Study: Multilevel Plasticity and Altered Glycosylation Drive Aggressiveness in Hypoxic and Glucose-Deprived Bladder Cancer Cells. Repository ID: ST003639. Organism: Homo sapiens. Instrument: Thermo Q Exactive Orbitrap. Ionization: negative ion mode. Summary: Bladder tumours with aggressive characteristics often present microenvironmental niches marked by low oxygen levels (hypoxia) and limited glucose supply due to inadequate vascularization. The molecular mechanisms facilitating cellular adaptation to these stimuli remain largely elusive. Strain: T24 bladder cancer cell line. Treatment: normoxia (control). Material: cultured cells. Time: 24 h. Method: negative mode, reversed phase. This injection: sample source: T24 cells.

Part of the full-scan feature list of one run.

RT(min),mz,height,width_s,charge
1.22,199.899,4.9e5,10,-
1.22,265.852,4.5e5,10,-
1.22,166.924,4.4e5,12,-
1.22,221.843,4.2e5,12,-
1.22,182.896,3.9e5,12,-
1.22,179.936,3.6e5,9,-
1.22,225.898,3.5e5,8,-
1.22,267.849,3.4e5,10,-
1.22,222.830,2.6e5,40,-
1.22,224.827,2.0e5,10,-
1.22,258.917,1.5e5,8,-
1.22,196.944,1.1e5,10,-
1.22,156.948,1.0e5,12,-
1.22,195.907,9.6e4,6,-
1.22,223.840,9.2e4,6,-
1.22,123.008,7.8e4,31,-
1.22,289.797,7.6e4,5,-
1.22,246.927,6.0e4,5,-
1.24,631.941,1.3e5,23,-
1.24,161.856,1.2e5,22,-
1.24,125.898,1.1e5,9,-
1.24,87.924,9.2e4,6,-
1.27,217.884,4.8e5,12,-
1.27,496.946,3.6e5,10,-
1.27,211.894,2.8e5,12,-
1.27,514.912,2.6e5,9,-
1.27,524.941,2.4e5,12,-
1.27,225.916,1.4e5,21,-
1.29,148.043,6.4e5,5,-
1.29,151.026,5.4e5,4,-
1.29,229.973,5.2e5,4,-
1.29,588.077,4.3e5,5,-
1.29,125.000,4.3e5,5,-
1.29,458.071,4.3e5,4,-
1.29,239.913,4.1e5,8,-
1.29,289.069,3.4e5,5,-
1.29,611.146,3.4e5,4,-
1.29,397.970,3.4e5,5,-
1.29,169.899,3.3e5,12,-
1.29,110.024,3.2e5,5,-
